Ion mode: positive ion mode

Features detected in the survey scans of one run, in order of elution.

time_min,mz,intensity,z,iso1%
3.84,673.118,1.3e2,-,-
3.84,175.036,1.0e2,-,-
3.84,378.022,8.7e1,-,-
3.84,418.166,7.5e1,-,-
3.84,800.699,7.2e1,-,-
3.84,432.183,7.1e1,-,-
3.84,207.417,7.0e1,-,-
3.84,233.084,6.5e1,-,-
3.84,549.182,6.4e1,-,-
3.84,448.044,5.2e1,-,-
3.84,373.117,4.7e1,-,-
3.84,603.099,3.7e1,-,-
3.85,487.049,1.2e2,-,-
3.87,595.159,8.5e1,-,-
3.88,532.992,1.4e2,1,35
3.88,383.119,5.5e1,-,-
3.88,403.116,4.5e1,-,-
3.89,452.028,7.7e1,-,-
3.90,111.020,3.3e1,-,-
3.93,757.210,4.2e1,-,-
3.96,355.116,5.3e1,-,-
3.97,425.082,1.3e2,1,31
3.97,411.082,1.3e2,-,-
3.97,224.064,9.4e1,-,-
3.97,386.117,8.2e1,-,-
3.97,432.179,7.2e1,-,-
3.97,796.233,5.9e1,-,-
3.98,208.069,1.0e2,-,-
3.98,386.112,7.9e1,-,-
3.99,309.058,4.6e1,-,-
3.99,1257.356,3.7e1,1,103
4.00,341.132,4.3e1,-,-
4.01,225.147,4.7e1,-,-
4.01,538.184,4.6e1,-,-
4.01,843.322,4.5e1,-,-
4.01,209.151,3.4e1,-,-
4.02,440.105,7.9e1,-,-
4.02,189.126,3.8e1,-,-
4.02,149.097,3.6e1,-,-
4.03,373.121,5.3e1,-,-
4.03,191.031,4.7e1,-,-
4.04,110.017,3.1e1,-,-
4.06,186.955,6.6e1,1,14
4.10,757.210,5.7e1,-,-
4.10,115.965,3.1e1,-,-
4.15,698.625,3.3e1,-,-
4.17,354.115,3.8e1,-,-
4.17,1375.345,3.1e1,-,-
4.19,193.048,9.8e1,-,-
4.19,325.051,6.6e1,-,-
4.21,741.213,6.3e1,-,-
4.25,648.071,7.5e1,1,57
4.25,487.026,3.8e1,-,-
4.25,619.122,3.1e1,-,-
4.27,162.053,7.4e1,-,-
4.30,449.105,1.1e2,-,-
4.33,625.174,8.8e1,-,-
4.34,237.188,7.5e1,-,-
4.34,235.619,6.7e1,-,-
4.35,741.219,4.7e1,1,37
4.36,575.170,8.2e1,1,35
4.37,186.953,6.4e1,-,-
4.38,315.130,4.2e1,-,-
4.40,102.013,5.5e1,-,-
4.40,444.301,3.1e1,-,-
4.41,443.292,1.0e2,-,-
4.44,130.966,9.8e1,-,-
4.45,455.031,6.6e1,-,-
4.46,240.068,1.1e2,1,13
4.46,799.335,9.2e1,-,-
4.46,118.032,7.3e1,-,-
4.46,535.994,6.9e1,-,-
4.46,402.116,5.9e1,-,-
4.46,534.993,4.3e1,-,-
4.46,421.011,7.0e1,-,-
4.46,452.032,6.4e1,1,44
4.46,238.066,5.7e1,-,-
4.46,206.047,5.4e1,-,-
4.46,205.042,5.2e1,-,-
4.46,239.058,3.6e1,-,-
4.47,130.063,1.1e2,-,-
4.47,452.026,6.3e1,-,-
4.48,514.217,3.1e1,-,-
4.52,291.095,3.1e1,-,-
4.53,564.350,3.5e1,-,-
4.55,440.107,1.3e2,-,-
4.55,225.146,1.3e2,-,-
4.55,165.125,6.3e1,-,-
4.55,411.154,4.1e1,-,-
4.56,441.111,6.6e1,-,-
4.56,827.305,3.5e1,-,-
4.56,149.098,3.2e1,-,-
4.60,632.078,6.2e1,1,54
4.61,528.052,7.4e1,-,-
4.61,674.108,5.2e1,-,-
4.68,540.235,5.5e1,-,-
4.69,219.099,9.7e1,-,-
4.69,102.014,4.4e1,-,-
4.70,783.308,4.9e1,-,-
4.72,112.016,3.1e1,-,-
4.73,512.202,4.3e1,-,-
4.73,410.025,4.3e1,-,-
4.74,237.110,7.2e1,-,-
4.75,186.956,7.7e1,-,-
4.77,102.011,4.3e1,-,-
4.78,558.273,5.7e1,1,53
4.79,472.061,9.7e1,-,-
4.79,464.208,6.2e1,1,33
4.79,443.116,5.2e1,-,-
4.79,123.043,4.3e1,-,-
4.79,325.103,3.6e1,-,-
4.79,454.047,3.1e1,-,-
4.79,450.190,1.1e2,1,27
4.79,155.070,9.1e1,-,-
4.80,457.109,1.1e2,1,22
4.80,257.096,7.8e1,-,-
4.81,473.073,6.3e1,1,27
4.82,154.987,4.2e1,-,-
4.84,102.013,4.8e1,-,-
4.87,350.004,1.2e2,-,-
4.88,512.197,1.5e2,-,-
4.88,437.033,3.6e1,-,-
4.89,412.001,7.4e1,-,-
4.89,1083.162,7.3e1,-,-
4.89,547.133,7.2e1,-,-
4.89,351.008,7.0e1,-,-
4.89,695.136,6.9e1,-,-
4.89,700.625,5.4e1,-,-
4.89,1084.151,4.3e1,-,-
4.89,513.210,4.3e1,-,-
4.89,747.081,3.2e1,-,-
4.90,1059.151,1.3e2,1,57
4.90,207.287,1.2e2,-,-
4.90,1073.157,1.2e2,-,-
4.90,1019.227,1.1e2,1,55
4.90,545.124,1.1e2,-,-
4.90,369.091,9.1e1,-,-
4.90,531.106,9.0e1,-,-
4.90,663.117,8.5e1,1,62
4.90,324.079,8.5e1,-,-
4.90,527.174,8.4e1,-,-
4.90,1423.248,5.6e1,-,-
4.90,1089.146,5.0e1,-,-
4.90,696.154,4.8e1,-,-
4.90,776.081,3.9e1,-,-
4.90,1383.264,3.8e1,1,87
4.90,1036.244,3.8e1,-,-
4.90,356.070,3.8e1,-,-
4.90,147.043,3.7e1,-,-
4.90,438.026,3.4e1,-,-
4.90,661.126,3.3e1,-,-
4.90,1361.309,3.2e1,-,-
4.90,719.109,1.5e2,-,-
4.90,1414.231,1.4e2,-,-
4.90,383.104,1.4e2,-,-
4.90,503.109,1.0e2,1,39
4.90,1079.153,9.5e1,-,-
4.90,665.131,9.4e1,-,-
4.90,1413.238,9.3e1,-,-
4.90,619.070,8.0e1,-,-
4.90,327.071,7.7e1,-,-
4.90,413.013,7.3e1,-,-
4.90,720.124,6.1e1,-,-
4.90,499.071,5.6e1,-,-
4.90,745.080,4.8e1,-,-
4.90,589.112,4.8e1,-,-
4.90,885.195,4.4e1,1,74
4.90,809.320,4.1e1,-,-
4.90,1081.171,3.7e1,-,-
4.90,740.083,3.1e1,-,-
4.91,1059.138,1.3e2,1,56
4.91,351.013,6.8e1,1,25
4.91,1072.157,5.5e1,-,-
4.91,1089.156,5.4e1,-,-
4.91,226.082,4.4e1,-,-
4.91,1058.132,3.8e1,-,-
4.91,317.097,3.8e1,-,-
4.91,602.065,3.4e1,1,52
4.92,339.068,1.2e2,-,-
4.92,355.065,7.5e1,-,-
4.92,412.011,7.1e1,-,-
4.92,396.011,5.1e1,-,-
4.92,514.093,4.2e1,-,-
4.93,365.168,7.3e1,-,-
4.93,229.974,6.6e1,-,-
4.93,469.180,5.9e1,-,-
4.93,251.187,5.1e1,-,-
4.96,719.085,1.3e2,-,-
4.96,561.151,7.9e1,-,-
4.96,739.086,6.8e1,-,-
4.96,720.109,6.5e1,-,-
4.97,372.124,9.4e1,-,-
4.97,207.477,7.0e1,-,-
4.97,529.026,6.2e1,-,-
4.97,704.138,5.9e1,-,-
4.97,730.088,5.1e1,-,-
4.97,381.041,3.4e1,-,-
4.98,359.110,1.5e2,1,23
4.98,393.998,8.8e1,-,-
4.98,733.076,7.1e1,-,-
4.98,326.055,6.9e1,-,-
4.98,743.080,6.1e1,-,-
4.98,732.077,5.6e1,-,-
4.98,327.067,5.6e1,-,-
4.98,1128.070,4.7e1,-,-
4.98,527.090,4.3e1,-,-
4.98,718.052,4.2e1,-,-
4.98,690.080,3.7e1,-,-
4.98,696.165,3.3e1,-,-
4.98,305.025,3.3e1,-,-
4.98,650.124,3.2e1,-,-
4.98,163.039,3.1e1,-,-
4.99,600.047,3.1e1,-,-
5.00,331.116,4.1e1,-,-
5.01,403.001,3.4e1,-,-
5.07,182.188,7.9e1,-,-
5.09,191.033,3.7e1,-,-
5.11,335.056,6.4e1,1,21
5.11,154.988,4.0e1,-,-
5.12,559.195,3.9e1,-,-
5.12,317.045,3.7e1,-,-
5.12,191.140,3.1e1,-,-
5.18,648.115,4.4e1,-,-
5.20,111.984,3.8e1,-,-
5.21,186.953,6.2e1,-,-
5.21,222.094,4.6e1,-,-
5.21,207.060,3.8e1,-,-
5.21,384.141,3.4e1,-,-
5.21,209.148,3.1e1,-,-
5.22,222.098,5.0e1,-,-
5.23,188.111,4.2e1,-,-
5.23,400.146,3.5e1,-,-
5.23,400.139,3.5e1,1,32
5.25,102.012,4.5e1,-,-
5.29,154.987,3.9e1,-,-
5.30,799.298,3.6e1,-,-
5.32,747.310,4.8e1,-,-
5.33,647.124,6.4e1,1,41
5.33,237.109,5.6e1,-,-
5.33,823.333,3.8e1,-,-
5.33,481.183,3.3e1,-,-
5.34,839.338,7.9e1,-,-
5.34,159.966,3.1e1,-,-
5.35,647.118,6.1e1,-,-
5.38,840.328,3.6e1,-,-
5.38,111.980,3.4e1,-,-
5.40,647.126,5.3e1,-,-
5.41,692.106,4.2e1,-,-
5.42,592.173,1.5e2,1,48
5.42,1202.395,1.4e2,1,53
5.42,465.090,9.6e1,1,19
5.42,207.066,8.5e1,-,-
5.42,610.209,6.3e1,-,-
5.42,559.151,5.3e1,-,-
5.42,102.016,4.9e1,-,-
5.42,631.140,3.2e1,-,-
5.42,693.103,3.1e1,-,-
5.43,624.223,6.2e1,-,-
5.43,502.166,4.8e1,-,-
5.43,638.237,3.5e1,-,-
5.43,557.158,3.2e1,-,-
5.45,154.989,3.4e1,-,-
5.49,102.013,3.7e1,-,-
5.50,610.204,7.5e1,1,45
5.51,610.215,5.6e1,1,60
5.54,143.039,3.3e1,-,-
5.61,112.014,3.8e1,-,-
5.63,111.984,3.7e1,-,-
5.64,128.950,8.9e1,-,-
5.67,143.039,3.2e1,-,-
5.68,575.176,1.4e2,-,-
5.70,202.126,4.3e1,-,-
5.73,207.063,6.8e1,-,-
5.76,102.013,4.8e1,-,-
5.76,149.953,3.2e1,-,-
5.77,309.226,5.5e1,-,-
5.77,647.113,3.6e1,-,-
5.78,809.323,8.3e1,-,-
5.78,141.958,7.5e1,1,18
5.84,111.983,4.3e1,-,-
5.85,335.056,3.7e1,-,-
5.87,154.988,5.1e1,-,-
5.88,182.975,3.1e1,-,-
5.89,452.083,6.5e1,-,-
5.90,532.040,1.2e2,-,-
5.90,414.158,9.7e1,-,-
5.90,138.126,8.5e1,-,-
5.90,422.117,8.2e1,-,-
5.90,534.040,6.4e1,-,-
5.91,218.102,6.8e1,-,-
5.91,875.287,3.1e1,-,-
5.92,516.072,3.5e1,-,-
5.94,202.124,1.2e2,-,-
5.96,422.123,6.1e1,-,-
5.97,467.062,3.1e1,-,-
5.98,149.952,3.3e1,-,-
5.98,453.076,3.1e1,-,-
5.99,252.106,9.9e1,1,21
5.99,111.980,3.5e1,-,-
6.01,355.111,3.8e1,-,-
6.03,325.104,6.8e1,-,-
6.05,102.014,4.9e1,-,-
6.05,369.113,3.7e1,-,-
6.12,543.199,5.8e1,-,-
6.13,336.099,3.4e1,-,-
6.14,186.958,7.3e1,-,-
6.17,517.164,5.1e1,1,36
6.17,576.180,4.3e1,-,-
6.19,535.177,5.8e1,1,30
6.24,149.951,4.2e1,-,-
6.27,575.168,1.1e2,1,33
6.27,543.205,1.1e2,-,-
6.31,154.987,3.8e1,-,-
6.33,543.200,1.2e2,1,33
6.34,525.192,5.7e1,-,-
6.38,154.989,3.8e1,-,-
6.40,171.994,3.2e1,-,-
6.44,169.977,3.7e1,-,-
6.54,128.951,9.0e1,-,-
6.55,149.952,4.7e1,-,-
6.58,158.001,1.2e2,-,-
6.58,154.987,4.4e1,-,-
6.60,149.955,3.8e1,-,-
6.62,102.017,4.8e1,-,-
6.69,454.189,3.6e1,-,-
6.70,143.038,3.2e1,-,-
6.75,128.948,7.1e1,-,-
6.75,149.953,5.3e1,-,-
6.75,171.990,3.6e1,-,-
6.79,102.012,4.8e1,-,-
6.80,130.966,1.2e2,-,-
6.80,141.958,6.7e1,-,-
6.85,141.961,7.3e1,-,-
6.85,154.986,6.4e1,-,-
6.91,111.983,4.4e1,-,-
6.94,102.016,4.7e1,-,-
6.94,151.952,3.1e1,-,-
6.99,154.991,3.9e1,-,-
7.05,149.949,5.2e1,-,-
7.06,102.014,4.2e1,-,-
7.08,111.981,4.1e1,-,-
7.14,169.974,3.5e1,-,-
7.17,102.012,4.6e1,-,-
7.21,128.951,9.2e1,-,-
7.24,111.981,4.4e1,-,-
7.31,169.977,3.5e1,-,-
7.35,154.989,5.0e1,-,-
7.39,186.956,9.5e1,-,-
7.42,111.983,4.8e1,-,-
7.45,154.986,5.1e1,-,-
7.49,102.016,4.3e1,-,-
7.50,153.951,3.2e1,-,-
7.54,182.974,3.2e1,-,-
7.71,159.963,3.1e1,-,-
7.75,154.987,5.3e1,-,-
7.79,128.951,9.6e1,-,-
7.79,141.959,7.1e1,-,-
7.80,111.982,4.3e1,-,-
7.83,143.038,3.1e1,-,-
7.93,149.953,6.6e1,-,-
7.93,102.013,5.0e1,-,-
7.95,335.057,5.1e1,-,-
7.96,482.219,9.0e1,-,-
7.97,317.047,4.8e1,-,-
7.97,171.988,3.2e1,-,-
7.99,518.103,5.5e1,-,-
8.07,151.950,3.8e1,-,-
8.18,228.195,5.0e1,1,26
8.21,102.013,5.0e1,-,-
8.22,111.980,3.3e1,-,-
8.24,154.988,4.8e1,-,-
8.24,335.059,3.4e1,-,-
8.30,115.964,3.3e1,-,-
8.31,169.977,3.3e1,-,-
8.35,130.007,8.0e1,-,-
8.41,154.988,4.2e1,-,-
8.51,158.001,1.1e2,-,-
8.51,186.956,9.8e1,-,-
8.57,171.992,3.4e1,-,-
8.58,186.958,9.2e1,-,-
8.61,154.991,3.9e1,-,-
8.63,149.954,5.8e1,-,-
8.63,102.012,3.7e1,-,-
8.64,130.966,9.3e1,-,-
8.70,151.950,3.8e1,-,-
8.72,111.983,4.3e1,-,-
8.75,141.961,6.4e1,-,-
8.76,169.977,3.4e1,-,-
8.77,171.988,3.8e1,-,-
8.79,159.964,3.2e1,-,-
8.82,102.013,4.2e1,-,-
8.87,154.993,3.4e1,-,-
8.88,169.973,3.5e1,-,-
8.90,404.204,1.1e2,1,23
8.90,474.244,7.7e1,-,-
8.90,281.098,3.2e1,-,-
8.91,267.123,8.4e1,-,-
8.91,121.064,5.7e1,1,14
8.91,466.222,4.8e1,-,-
8.91,790.371,3.9e1,1,46
